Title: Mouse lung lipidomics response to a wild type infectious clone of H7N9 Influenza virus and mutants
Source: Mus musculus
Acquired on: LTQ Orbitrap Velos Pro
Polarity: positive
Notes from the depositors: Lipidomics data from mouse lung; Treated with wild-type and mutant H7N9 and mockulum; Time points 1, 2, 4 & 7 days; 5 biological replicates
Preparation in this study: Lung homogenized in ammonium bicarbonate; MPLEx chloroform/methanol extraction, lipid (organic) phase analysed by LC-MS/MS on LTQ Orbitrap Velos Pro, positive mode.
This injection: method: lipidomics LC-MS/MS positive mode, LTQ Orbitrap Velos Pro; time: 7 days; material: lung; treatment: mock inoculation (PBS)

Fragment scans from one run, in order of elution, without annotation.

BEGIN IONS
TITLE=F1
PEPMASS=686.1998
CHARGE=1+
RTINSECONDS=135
341.1212 11
342.1070 9
343.0675 7
355.1236 13
357.0887 17
371.1400 6
429.0932 45
430.1957 34
431.1037 100
668.9617 8
END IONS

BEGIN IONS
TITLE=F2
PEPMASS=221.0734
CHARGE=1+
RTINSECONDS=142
149.0167 14
151.1759 17
161.0594 40
165.0716 43
176.0372 41
177.1088 14
180.0840 45
193.1469 18
203.2470 100
204.0859 11
END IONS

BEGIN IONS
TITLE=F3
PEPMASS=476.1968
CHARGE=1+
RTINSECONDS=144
169.0844 7
221.1064 10
295.1623 5
369.1508 25
395.2739 6
413.2850 24
428.8902 5
431.2913 14
443.0930 7
459.1892 100
END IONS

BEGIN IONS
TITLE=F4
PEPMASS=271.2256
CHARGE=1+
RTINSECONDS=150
98.9750 35
184.0363 46
197.0332 16
197.0415 17
203.0323 25
209.8443 14
212.0677 100
229.0456 40
231.9192 15
240.2294 19
END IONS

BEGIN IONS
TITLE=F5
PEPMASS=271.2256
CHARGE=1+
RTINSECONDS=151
113.1079 6
169.0871 11
187.1868 5
197.1101 5
211.0456 5
223.1886 8
230.0566 8
235.2434 37
253.2090 100
254.2435 40
END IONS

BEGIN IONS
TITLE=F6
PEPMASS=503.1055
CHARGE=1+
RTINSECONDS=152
281.0584 100
299.1082 21
414.8529 44
415.9454 31
457.1631 25
457.9856 56
458.9497 44
480.8694 16
485.4617 49
486.3998 22
END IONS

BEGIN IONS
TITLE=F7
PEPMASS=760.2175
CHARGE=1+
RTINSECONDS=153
281.1135 67
282.0243 45
283.0382 85
343.0292 27
430.2214 47
431.2355 47
503.1212 68
504.1912 54
505.2083 100
742.5817 27
END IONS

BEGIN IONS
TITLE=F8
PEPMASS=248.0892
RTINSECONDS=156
188.1100 8
203.0480 12
203.9689 17
204.9516 100
230.1933 4
231.1513 5
END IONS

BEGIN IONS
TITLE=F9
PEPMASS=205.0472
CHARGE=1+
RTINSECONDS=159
93.1075 4
147.0643 6
149.0676 12
151.0137 4
156.9803 5
161.0311 11
162.0911 3
163.9378 100
187.0594 25
188.0911 14
END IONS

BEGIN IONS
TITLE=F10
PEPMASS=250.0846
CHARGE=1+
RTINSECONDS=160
158.1872 7
177.1071 28
179.1157 9
193.1822 15
204.1231 23
205.0067 13
205.9506 100
207.0819 92
214.1563 22
232.1461 66
END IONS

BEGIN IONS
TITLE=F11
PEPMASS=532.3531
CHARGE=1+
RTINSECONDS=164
319.1084 4
375.1707 100
431.2330 82
487.2953 29
532.3530 6
END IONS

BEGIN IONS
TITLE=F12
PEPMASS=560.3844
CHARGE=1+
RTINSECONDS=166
381.3096 15
462.1886 25
479.3478 34
485.8359 20
487.3048 73
497.3753 100
515.3921 85
524.3616 19
542.3876 59
543.4058 48
END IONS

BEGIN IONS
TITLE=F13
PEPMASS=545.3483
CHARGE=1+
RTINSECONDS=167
446.4129 16
464.2963 56
482.3364 32
487.2041 16
500.3000 100
503.3054 16
509.5857 19
513.4232 16
527.4303 76
528.4504 20
END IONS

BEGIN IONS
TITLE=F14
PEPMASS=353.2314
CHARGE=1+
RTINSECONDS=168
181.0514 4
189.1332 4
207.1608 12
299.2036 6
317.1986 70
335.1980 100
335.8833 5
END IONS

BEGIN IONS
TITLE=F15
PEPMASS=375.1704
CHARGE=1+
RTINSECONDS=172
263.0455 49
319.1080 100
375.1705 51
END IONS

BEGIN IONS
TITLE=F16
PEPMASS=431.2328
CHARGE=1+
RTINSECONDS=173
98.9838 5
263.0455 12
319.1081 60
375.1705 100
END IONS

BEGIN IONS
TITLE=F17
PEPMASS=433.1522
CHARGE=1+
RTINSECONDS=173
215.0605 9
222.9799 9
244.9327 12
279.0689 25
320.9837 31
335.1300 18
376.1812 12
377.0829 100
415.2481 4
END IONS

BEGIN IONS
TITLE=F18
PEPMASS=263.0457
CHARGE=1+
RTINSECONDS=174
135.0288 7
151.1202 12
189.2261 9
195.0603 5
205.1663 7
217.0694 10
220.1276 5
235.0990 8
245.1241 100
246.1826 18
END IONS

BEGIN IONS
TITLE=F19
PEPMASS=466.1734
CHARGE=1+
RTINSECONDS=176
195.0405 8
213.0509 28
214.0537 14
259.0116 26
260.0153 12
337.0221 32
393.0844 100
410.0651 14
410.1204 7
449.1451 7
END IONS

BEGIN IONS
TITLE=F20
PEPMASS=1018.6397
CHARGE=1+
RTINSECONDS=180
451.4071 25
458.3551 20
619.5364 23
747.4834 30
758.8444 22
926.4083 30
937.9122 28
939.9312 22
962.6489 58
1000.6858 100
END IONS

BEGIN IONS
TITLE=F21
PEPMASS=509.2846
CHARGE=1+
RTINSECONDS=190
337.3049 45
446.3525 14
449.1793 27
453.3182 33
463.2717 9
464.3499 16
473.3486 19
490.4982 12
491.3624 100
492.4472 25
END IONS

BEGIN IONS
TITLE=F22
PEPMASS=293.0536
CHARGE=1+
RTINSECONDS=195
197.0356 37
215.0709 100
243.0142 16
261.0272 90
261.8412 3
275.0746 70
END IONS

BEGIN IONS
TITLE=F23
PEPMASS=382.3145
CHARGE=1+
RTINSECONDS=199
103.0566 100
175.0640 58
319.2548 12
337.2094 49
338.1806 26
346.2519 12
350.2337 9
364.2546 75
365.2783 51
373.4278 11
END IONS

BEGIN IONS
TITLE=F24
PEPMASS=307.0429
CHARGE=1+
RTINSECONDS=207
144.9266 4
153.1377 3
160.9006 12
174.0377 10
175.0008 100
176.8742 5
209.0398 4
264.0841 68
307.0424 76
END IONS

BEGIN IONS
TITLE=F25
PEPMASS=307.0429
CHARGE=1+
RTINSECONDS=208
174.9319 100
225.0389 8
246.9435 21
248.1338 6
263.0641 5
264.0358 97
264.9521 4
275.1435 4
289.1989 13
290.0509 3
END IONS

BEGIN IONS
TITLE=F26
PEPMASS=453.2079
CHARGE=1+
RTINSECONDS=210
278.0902 48
295.1557 32
313.0577 23
354.9470 84
370.9664 100
393.1158 40
408.9181 50
420.9783 43
435.1563 67
436.0706 41
END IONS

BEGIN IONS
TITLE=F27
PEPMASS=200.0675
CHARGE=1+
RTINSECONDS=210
98.9609 11
98.9751 12
116.9713 24
117.9745 9
140.9943 23
157.9737 75
158.9780 100
175.9840 21
176.9879 33
200.0692 31
END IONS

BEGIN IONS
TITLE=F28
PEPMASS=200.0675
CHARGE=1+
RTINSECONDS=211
139.9416 27
140.9640 63
154.1932 4
157.9737 28
158.9506 100
159.9915 4
182.1979 7
183.1786 7
END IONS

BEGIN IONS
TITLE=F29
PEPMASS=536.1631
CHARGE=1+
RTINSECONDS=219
149.0442 54
167.0546 12
221.0833 11
223.0624 12
281.0500 79
299.0605 100
341.0159 9
344.9749 24
359.0268 15
415.0347 44
END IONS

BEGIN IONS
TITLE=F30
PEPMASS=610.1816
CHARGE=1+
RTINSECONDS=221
149.0440 15
221.0831 27
239.0933 13
281.0493 14
285.0080 29
299.0603 20
355.0678 100
400.9830 12
415.0342 9
418.9934 7
END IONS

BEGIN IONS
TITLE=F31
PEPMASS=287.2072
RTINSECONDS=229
155.1325 12
156.0867 4
177.0560 51
184.1952 19
200.1843 4
227.1065 12
229.1362 5
255.1617 100
269.2672 20
270.2086 14
END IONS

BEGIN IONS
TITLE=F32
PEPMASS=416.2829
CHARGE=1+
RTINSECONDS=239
335.2632 9
353.2254 34
371.2494 100
372.2432 4
384.0669 3
398.2821 7
399.3087 17
END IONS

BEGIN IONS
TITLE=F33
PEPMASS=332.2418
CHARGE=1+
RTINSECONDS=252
85.0011 24
144.9780 54
153.1347 18
254.9976 45
256.0892 36
273.1594 100
274.1002 62
288.3069 25
297.2321 20
315.2419 78
END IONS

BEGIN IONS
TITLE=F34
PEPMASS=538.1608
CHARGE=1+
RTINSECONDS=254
149.0442 83
281.0497 70
282.0502 29
283.0467 68
299.0603 77
300.0602 38
301.0573 100
346.9732 27
361.0249 21
417.0324 77
END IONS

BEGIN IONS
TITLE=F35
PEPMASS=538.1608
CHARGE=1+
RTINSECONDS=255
280.9400 11
282.0853 4
283.0752 11
505.1634 44
520.1749 9
521.1581 100
END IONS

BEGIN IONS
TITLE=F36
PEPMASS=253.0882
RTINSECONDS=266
169.1052 7
193.1271 14
195.0062 32
207.2312 19
209.1427 9
211.1096 7
211.9768 7
225.1343 7
235.1666 100
236.2005 7
END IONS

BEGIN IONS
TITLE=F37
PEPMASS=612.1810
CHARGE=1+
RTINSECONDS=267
223.0667 4
282.0792 5
355.0880 57
356.0787 43
357.0728 100
357.6951 7
373.1972 4
579.1656 11
594.0875 11
595.2481 8
END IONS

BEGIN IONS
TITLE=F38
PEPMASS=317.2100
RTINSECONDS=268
191.1690 5
233.0612 5
257.0680 10
261.2573 4
271.2731 7
275.1244 4
281.2491 13
282.2416 7
299.1919 100
300.2232 24
END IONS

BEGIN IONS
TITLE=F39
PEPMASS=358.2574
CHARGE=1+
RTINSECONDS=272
85.0018 18
95.1316 9
145.0470 12
155.1071 61
281.1886 13
295.2719 31
299.2241 45
313.1972 100
340.2503 10
341.1950 18
END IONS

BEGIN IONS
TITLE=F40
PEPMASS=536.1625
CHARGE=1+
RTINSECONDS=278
149.0442 57
167.0547 13
221.0833 11
223.0626 10
281.0499 80
299.0605 100
341.0162 11
344.9750 23
359.0267 16
415.0348 50
END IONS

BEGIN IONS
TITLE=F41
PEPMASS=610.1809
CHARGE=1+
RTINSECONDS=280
149.0441 16
221.0834 28
239.0939 14
281.0500 15
285.0084 30
299.0606 19
355.0683 100
400.9826 9
415.0344 9
418.9939 6
END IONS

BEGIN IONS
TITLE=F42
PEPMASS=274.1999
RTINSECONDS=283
201.0155 9
203.0313 100
214.0836 8
231.0625 4
END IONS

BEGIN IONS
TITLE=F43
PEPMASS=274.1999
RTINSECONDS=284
203.0443 100
211.1311 5
229.1338 12
257.0061 11
END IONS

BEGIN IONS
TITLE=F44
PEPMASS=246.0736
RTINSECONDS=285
158.0213 7
186.0526 15
201.0157 10
203.0313 100
246.0735 63
END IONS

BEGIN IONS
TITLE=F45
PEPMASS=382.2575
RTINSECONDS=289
95.1100 10
161.1520 27
175.1553 50
301.2366 12
323.2226 19
337.1325 100
346.3538 15
347.2917 22
364.3272 71
365.3362 22
END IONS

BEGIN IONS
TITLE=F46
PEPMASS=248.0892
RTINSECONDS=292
182.1927 5
188.0938 9
203.1198 5
204.2170 23
205.0284 100
205.8781 5
207.0087 14
225.7905 5
230.1272 20
231.0844 19
END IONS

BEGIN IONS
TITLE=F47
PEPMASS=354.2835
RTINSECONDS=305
103.0440 100
175.0697 72
267.0496 5
308.2011 4
309.2685 17
319.3222 5
336.2836 17
337.3135 36
END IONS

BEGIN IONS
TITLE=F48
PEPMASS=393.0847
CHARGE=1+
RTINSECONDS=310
95.0860 5
98.9826 4
153.8409 4
153.9026 4
155.0095 38
163.0154 4
166.9006 3
181.0140 4
337.0223 100
393.0847 89
END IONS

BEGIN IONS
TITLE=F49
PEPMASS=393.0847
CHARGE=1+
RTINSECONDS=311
148.9388 30
150.0048 18
155.0076 72
239.1284 14
280.1652 28
281.1957 38
295.2327 12
337.0763 100
347.8404 45
375.3741 56
END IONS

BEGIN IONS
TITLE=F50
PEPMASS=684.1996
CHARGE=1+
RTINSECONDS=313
149.0441 29
221.0832 40
225.0418 29
239.0927 19
285.0081 18
299.0610 14
341.0165 70
355.0681 62
359.0270 100
429.0867 33
END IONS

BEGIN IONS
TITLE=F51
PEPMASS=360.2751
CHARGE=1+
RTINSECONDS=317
85.0186 33
145.0299 40
181.1461 23
199.1554 14
283.1530 61
297.2373 13
301.1833 100
315.1622 32
342.2011 11
343.1918 11
END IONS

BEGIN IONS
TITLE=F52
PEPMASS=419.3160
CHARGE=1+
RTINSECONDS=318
127.0466 79
149.0454 21
265.1875 11
275.2030 100
293.2292 47
356.2450 13
359.0762 8
374.2134 14
384.2509 9
401.2554 30
END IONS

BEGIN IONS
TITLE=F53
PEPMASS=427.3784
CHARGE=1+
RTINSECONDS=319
110.9962 5
128.9834 16
269.1548 100
269.8584 4
277.0345 6
287.2029 24
382.2001 4
383.1769 3
409.2314 4
END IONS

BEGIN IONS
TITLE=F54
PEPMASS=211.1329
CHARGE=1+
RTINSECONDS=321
123.1606 13
127.0947 9
149.1164 9
155.0731 6
165.2026 13
167.1159 7
175.1275 16
179.1205 21
183.1992 7
193.1577 100
END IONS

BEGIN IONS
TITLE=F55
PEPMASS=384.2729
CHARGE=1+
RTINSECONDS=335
85.0122 27
102.9877 21
163.0685 100
181.1140 24
187.1355 24
205.1686 30
321.1591 17
325.1309 40
337.2429 20
339.1815 35
END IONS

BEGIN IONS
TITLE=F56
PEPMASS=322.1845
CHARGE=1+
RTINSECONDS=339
203.1260 4
262.1866 4
277.1120 100
278.0183 8
287.1769 4
290.1758 13
304.1952 18
305.1415 8
END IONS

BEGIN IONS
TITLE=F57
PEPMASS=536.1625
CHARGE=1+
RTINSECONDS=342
149.0442 56
167.0547 11
221.0833 12
223.0623 9
281.0499 80
299.0605 100
341.0165 9
344.9749 22
359.0270 15
415.0348 47
END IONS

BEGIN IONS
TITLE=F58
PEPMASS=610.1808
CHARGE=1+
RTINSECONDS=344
149.0441 16
221.0832 27
239.0936 13
281.0497 15
285.0082 28
299.0602 19
355.0681 100
400.9828 12
415.0338 9
425.3235 6
END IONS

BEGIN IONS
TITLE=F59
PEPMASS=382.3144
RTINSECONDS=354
103.0132 100
175.0291 43
294.3185 9
319.1870 13
323.2106 12
337.2456 46
338.2019 7
341.0283 9
364.2862 48
365.2973 26
END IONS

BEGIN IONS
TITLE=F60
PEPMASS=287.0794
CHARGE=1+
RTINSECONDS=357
153.1773 9
177.0350 100
187.1130 5
205.1444 7
225.0873 13
227.1606 32
241.1345 7
243.1992 5
269.2129 59
270.2677 22
END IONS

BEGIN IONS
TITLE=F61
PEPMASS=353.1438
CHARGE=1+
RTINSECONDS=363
97.1092 9
279.1600 12
280.0908 39
290.1875 18
293.0543 9
295.2233 17
308.2754 15
317.3923 30
335.2545 100
336.1803 19
END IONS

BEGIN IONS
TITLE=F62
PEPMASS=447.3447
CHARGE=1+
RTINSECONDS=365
141.1140 58
149.0708 10
289.1496 100
307.1399 62
384.3212 11
387.3018 7
402.1383 27
429.2228 29
430.1027 18
431.1205 91
END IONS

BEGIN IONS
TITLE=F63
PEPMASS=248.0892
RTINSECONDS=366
143.0108 4
160.0170 7
169.0260 6
171.0418 5
188.0480 6
203.0109 15
204.0350 4
205.0267 52
206.0783 3
248.0888 100
END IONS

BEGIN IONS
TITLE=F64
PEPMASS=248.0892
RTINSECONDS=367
165.1056 6
188.0182 5
192.1601 5
203.0855 10
203.9978 18
204.9822 100
205.9698 13
216.0457 6
230.1106 11
231.0820 12
END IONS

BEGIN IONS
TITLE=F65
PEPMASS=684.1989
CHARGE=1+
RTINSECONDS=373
149.0442 37
221.0832 34
225.0415 32
239.0945 18
285.0079 21
299.0607 16
341.0164 69
355.0683 62
359.0269 100
429.0867 33
END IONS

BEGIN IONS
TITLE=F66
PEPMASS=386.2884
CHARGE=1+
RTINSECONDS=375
85.0322 32
109.0514 27
145.0262 30
165.0874 46
183.1052 100
323.2082 32
327.2204 80
341.1948 88
368.1482 26
369.2792 23
END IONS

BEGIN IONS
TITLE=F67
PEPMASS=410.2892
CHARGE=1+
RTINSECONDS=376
115.1118 10
123.0374 13
165.1420 11
189.1673 21
347.3516 16
350.1095 16
365.2066 38
374.2711 12
392.1967 100
393.3047 51
END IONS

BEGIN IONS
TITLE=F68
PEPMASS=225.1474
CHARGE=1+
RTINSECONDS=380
111.1426 6
137.1161 6
151.1214 18
165.1212 9
179.1226 23
183.0689 7
189.1669 11
197.1087 9
207.2232 100
208.2074 12
END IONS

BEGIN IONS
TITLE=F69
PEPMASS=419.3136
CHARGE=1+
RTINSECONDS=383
127.0667 59
148.9695 12
265.2993 15
275.0588 100
293.2152 51
301.2693 7
356.2377 11
374.2910 11
401.2401 33
402.1113 28
END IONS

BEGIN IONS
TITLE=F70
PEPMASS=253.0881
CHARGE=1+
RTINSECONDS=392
169.0556 8
175.1797 7
193.1302 14
195.0749 39
197.1125 12
207.1857 9
211.0942 30
217.2686 24
225.2674 15
235.1752 100
END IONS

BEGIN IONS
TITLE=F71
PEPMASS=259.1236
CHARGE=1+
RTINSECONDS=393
147.1230 13
173.1123 14
177.1428 20
185.1562 16
199.1309 42
217.1753 25
217.8907 24
227.1839 52
241.1808 100
242.2894 14
END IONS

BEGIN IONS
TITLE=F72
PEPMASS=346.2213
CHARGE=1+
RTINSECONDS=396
113.0232 75
283.1710 12
286.1811 4
301.1232 100
311.1853 5
328.1948 15
329.2552 17
END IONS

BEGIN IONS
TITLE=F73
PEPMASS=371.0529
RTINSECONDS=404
116.9676 15
195.0350 100
268.9483 8
269.1288 4
310.9959 10
329.0062 9
353.0428 4
371.0535 5
END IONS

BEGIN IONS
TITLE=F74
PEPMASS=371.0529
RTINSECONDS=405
128.9266 28
146.9766 25
194.9355 8
241.0764 26
259.1147 100
268.2818 10
269.0872 12
328.9387 41
352.9940 37
355.1150 36
END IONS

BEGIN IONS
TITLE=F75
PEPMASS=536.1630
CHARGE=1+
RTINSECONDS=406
149.0441 58
167.0545 12
221.0831 12
223.0623 12
281.0498 82
299.0604 100
341.0162 12
344.9745 24
359.0265 18
415.0346 46
END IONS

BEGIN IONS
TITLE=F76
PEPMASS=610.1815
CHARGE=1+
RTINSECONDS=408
149.0441 15
221.0834 26
239.0936 11
281.0497 14
285.0084 29
299.0606 20
355.0683 100
400.9830 9
415.0346 9
425.3235 7
END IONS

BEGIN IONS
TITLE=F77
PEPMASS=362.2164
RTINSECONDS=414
123.0949 23
129.1280 10
232.1685 41
261.2574 16
281.1996 26
299.1534 74
302.1187 17
317.2365 92
344.1616 76
345.2388 100
END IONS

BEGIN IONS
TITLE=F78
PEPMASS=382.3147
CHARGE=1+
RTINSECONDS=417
103.0779 100
175.1519 66
309.1721 5
319.3058 14
323.2118 9
337.1966 60
346.2311 7
347.2724 8
364.3354 41
365.2977 27
END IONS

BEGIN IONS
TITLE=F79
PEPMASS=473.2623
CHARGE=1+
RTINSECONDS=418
400.3129 100
410.3508 54
413.0343 60
415.2441 33
415.8754 39
417.3030 41
427.7685 28
428.3912 78
455.4253 96
456.3794 27
END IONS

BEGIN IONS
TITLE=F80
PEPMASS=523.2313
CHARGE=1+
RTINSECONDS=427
385.3189 16
460.3215 28
463.1228 13
465.3158 26
477.5464 13
478.4429 20
486.1991 16
504.3777 56
505.3936 100
506.3559 23
END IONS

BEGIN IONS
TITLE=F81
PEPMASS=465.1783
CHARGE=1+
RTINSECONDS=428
258.9207 5
331.1487 4
387.1508 63
387.7877 4
409.1039 56
433.1380 100
447.3533 8
448.2081 5
END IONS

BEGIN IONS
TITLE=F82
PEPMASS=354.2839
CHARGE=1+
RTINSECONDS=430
103.0527 100
175.0781 70
291.0995 5
309.1654 9
336.2335 15
337.2079 35
END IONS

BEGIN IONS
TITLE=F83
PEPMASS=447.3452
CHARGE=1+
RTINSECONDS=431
141.0750 10
289.1985 10
307.2557 4
391.1392 100
392.1045 7
429.2915 4
431.0983 16
END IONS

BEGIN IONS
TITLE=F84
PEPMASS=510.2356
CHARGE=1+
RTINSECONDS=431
331.1291 50
369.1808 9
377.0898 26
387.1916 72
409.1159 26
433.1519 100
465.1778 72
END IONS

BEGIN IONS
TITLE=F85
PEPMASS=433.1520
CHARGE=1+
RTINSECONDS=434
215.1009 8
222.9731 8
244.9586 10
279.0686 27
320.9585 35
335.1346 27
377.0475 100
387.1506 20
388.1693 19
433.1528 8
END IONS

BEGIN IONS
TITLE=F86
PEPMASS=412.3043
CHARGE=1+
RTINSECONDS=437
135.0347 23
145.0761 37
191.2439 100
233.2060 33
251.2029 22
349.3390 43
353.2899 48
367.2382 80
394.1138 50
395.2663 28
END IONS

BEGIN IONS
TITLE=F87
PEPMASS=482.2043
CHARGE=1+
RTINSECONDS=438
341.3818 11
342.1776 7
352.2158 7
408.2719 6
419.3785 22
424.2722 5
426.2246 8
437.4542 52
464.2914 58
465.2539 100
END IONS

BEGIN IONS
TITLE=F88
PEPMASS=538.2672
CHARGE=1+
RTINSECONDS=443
149.0441 93
151.0409 25
281.0499 61
283.0465 67
299.0600 84
300.0613 38
301.0576 100
346.9721 29
417.0328 62
419.8504 24
END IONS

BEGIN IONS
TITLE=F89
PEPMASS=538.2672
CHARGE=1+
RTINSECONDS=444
281.0167 11
282.0544 7
283.0553 15
465.2048 35
475.1533 3
493.2638 9
505.1484 49
520.4592 19
521.1528 100
END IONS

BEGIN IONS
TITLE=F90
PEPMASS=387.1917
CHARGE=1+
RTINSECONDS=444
175.0146 12
176.0179 5
231.0769 4
232.0803 4
275.0663 5
276.0701 7
331.1290 27
332.1325 100
END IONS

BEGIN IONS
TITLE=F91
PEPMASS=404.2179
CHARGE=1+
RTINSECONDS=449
169.1269 17
202.2226 17
241.2371 21
319.3008 14
323.1805 18
325.2039 15
341.2502 100
359.2250 77
386.0749 71
387.2276 36
END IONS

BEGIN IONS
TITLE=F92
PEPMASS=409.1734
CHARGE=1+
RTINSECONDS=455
331.1731 50
346.1849 8
349.1596 11
353.1377 7
363.3101 14
364.3023 62
373.2546 14
377.0884 100
391.1907 68
392.3207 18
END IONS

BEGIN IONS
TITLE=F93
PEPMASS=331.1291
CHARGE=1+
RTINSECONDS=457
174.9807 64
181.0671 11
227.0695 14
231.1031 40
253.0261 39
254.9992 16
268.2314 8
271.3020 13
275.0510 100
313.1796 25
END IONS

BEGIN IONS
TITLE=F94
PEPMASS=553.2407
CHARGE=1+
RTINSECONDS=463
465.1838 29
479.2903 11
490.0323 10
492.9239 15
495.2396 100
497.1299 9
508.4518 10
534.7123 19
535.4388 34
536.2302 39
END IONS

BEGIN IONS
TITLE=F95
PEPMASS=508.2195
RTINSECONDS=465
122.1476 30
419.2507 8
421.3918 33
445.3803 14
448.3629 11
463.2310 100
464.1606 11
489.8418 8
490.4658 24
491.5967 8
END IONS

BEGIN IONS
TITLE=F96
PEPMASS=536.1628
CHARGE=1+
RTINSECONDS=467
149.0441 54
167.0545 12
221.0833 12
223.0624 12
281.0498 77
299.0604 100
341.0159 10
344.9747 23
359.0272 17
415.0348 46
END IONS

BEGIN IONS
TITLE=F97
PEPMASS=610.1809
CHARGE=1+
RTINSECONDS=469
149.0440 15
221.0829 27
239.0934 14
281.0495 14
285.0081 29
299.0602 20
355.0680 100
400.9832 11
415.0339 9
425.3248 8
END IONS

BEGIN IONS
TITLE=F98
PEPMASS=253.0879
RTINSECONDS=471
151.0546 6
179.1153 8
193.1730 9
195.1122 25
197.1015 10
210.9993 38
211.8968 7
217.1530 19
225.1770 6
235.1271 100
END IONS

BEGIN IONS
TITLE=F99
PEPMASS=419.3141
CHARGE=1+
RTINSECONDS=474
149.0227 24
189.0301 24
245.0922 100
301.1548 17
END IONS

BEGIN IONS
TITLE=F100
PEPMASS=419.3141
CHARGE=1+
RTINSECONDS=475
85.0826 15
127.0066 59
245.0755 20
274.3091 18
275.0682 100
293.1252 42
301.1579 97
363.2972 15
374.2240 18
401.2108 47
END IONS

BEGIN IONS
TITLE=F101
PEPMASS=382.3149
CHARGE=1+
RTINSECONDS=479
103.0733 100
175.0650 51
305.2603 5
319.3011 10
324.3005 6
337.3318 33
346.3274 10
364.2827 50
365.3822 19
373.8708 5
END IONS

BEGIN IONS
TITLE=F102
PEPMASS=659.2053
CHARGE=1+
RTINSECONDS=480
194.9297 100
353.1885 6
465.2685 27
560.3918 5
561.4460 17
582.9551 5
613.9120 8
623.4800 7
641.3718 36
642.2657 5
END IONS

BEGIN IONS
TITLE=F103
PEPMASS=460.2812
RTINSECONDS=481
369.2636 8
379.4586 15
383.4685 6
387.2046 13
397.2833 29
400.1402 8
405.2498 55
415.2832 100
442.3341 15
443.3346 22
END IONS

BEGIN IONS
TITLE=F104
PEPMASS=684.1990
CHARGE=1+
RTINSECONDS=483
149.0441 34
221.0829 40
225.0417 33
239.0937 18
285.0079 25
299.0597 17
341.0161 62
355.0681 59
359.0267 100
429.0868 27
END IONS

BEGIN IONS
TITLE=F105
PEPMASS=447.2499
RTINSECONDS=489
99.1152 10
140.9953 44
273.2699 15
289.2361 60
307.1602 26
384.2762 6
391.1073 9
402.2868 10
428.8221 7
431.1041 100
END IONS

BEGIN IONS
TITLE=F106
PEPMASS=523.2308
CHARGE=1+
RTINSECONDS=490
184.1095 17
448.1402 8
460.3806 11
463.1526 11
465.2531 50
478.0254 23
487.4129 11
504.3580 39
505.3659 100
506.3723 14
END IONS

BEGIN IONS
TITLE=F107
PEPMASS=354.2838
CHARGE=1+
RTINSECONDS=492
103.0544 100
175.0904 78
309.2235 8
336.2193 13
337.2037 35
END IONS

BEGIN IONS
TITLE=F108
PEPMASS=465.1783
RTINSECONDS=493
255.1554 14
369.2356 8
377.1472 11
387.2423 76
409.2062 64
419.3150 12
420.2852 15
433.2168 100
447.1838 56
448.1440 35
END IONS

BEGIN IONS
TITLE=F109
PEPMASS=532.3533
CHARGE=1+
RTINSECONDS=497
319.1077 4
375.1704 100
431.2328 74
472.8750 4
487.2949 26
532.3533 6
END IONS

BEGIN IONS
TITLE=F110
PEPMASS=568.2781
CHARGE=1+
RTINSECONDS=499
409.1979 13
463.3481 15
469.3960 9
495.1944 100
505.3369 27
510.4266 12
523.1830 45
524.4481 17
550.2217 48
560.4600 20
END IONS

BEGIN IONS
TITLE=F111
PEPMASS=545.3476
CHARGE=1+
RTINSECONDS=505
451.1165 33
459.5356 31
464.4382 32
471.3528 35
487.2702 56
515.0082 46
518.6723 42
526.5312 38
527.2593 67
528.3143 100
END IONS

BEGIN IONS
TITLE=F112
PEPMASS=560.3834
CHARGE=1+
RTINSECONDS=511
313.2490 16
425.3367 14
462.3651 14
479.2294 18
487.4783 18
497.3765 52
498.9758 18
515.2700 35
542.4404 100
543.3682 44
END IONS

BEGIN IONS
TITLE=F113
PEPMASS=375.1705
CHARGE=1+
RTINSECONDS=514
263.0454 52
319.1080 100
375.1703 51
END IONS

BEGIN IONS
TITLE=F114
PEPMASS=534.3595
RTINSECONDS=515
322.9134 16
347.9213 27
376.1740 41
377.1763 48
432.2362 40
433.2386 91
474.8687 100
489.3016 62
492.8797 39
534.3598 25
END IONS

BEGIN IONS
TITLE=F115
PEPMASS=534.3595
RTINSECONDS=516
432.2199 8
433.2304 17
488.2955 21
489.3001 100
END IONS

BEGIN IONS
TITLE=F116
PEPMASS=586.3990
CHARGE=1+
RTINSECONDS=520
431.3637 13
487.3788 100
489.4011 10
523.3644 21
526.4379 15
541.4401 16
543.2095 8
545.3758 11
568.3877 25
569.5014 30
END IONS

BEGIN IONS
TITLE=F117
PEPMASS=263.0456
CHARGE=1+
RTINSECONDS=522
148.9601 9
151.0615 40
177.1836 9
183.0361 6
189.1388 8
203.1826 12
207.2216 10
221.0711 17
235.0985 8
245.2741 100
END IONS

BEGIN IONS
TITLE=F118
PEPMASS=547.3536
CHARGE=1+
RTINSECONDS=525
100.1123 61
133.0849 82
165.0302 77
177.0304 78
178.9540 46
207.8749 54
247.0737 46
254.7129 46
336.7072 45
448.2094 100
END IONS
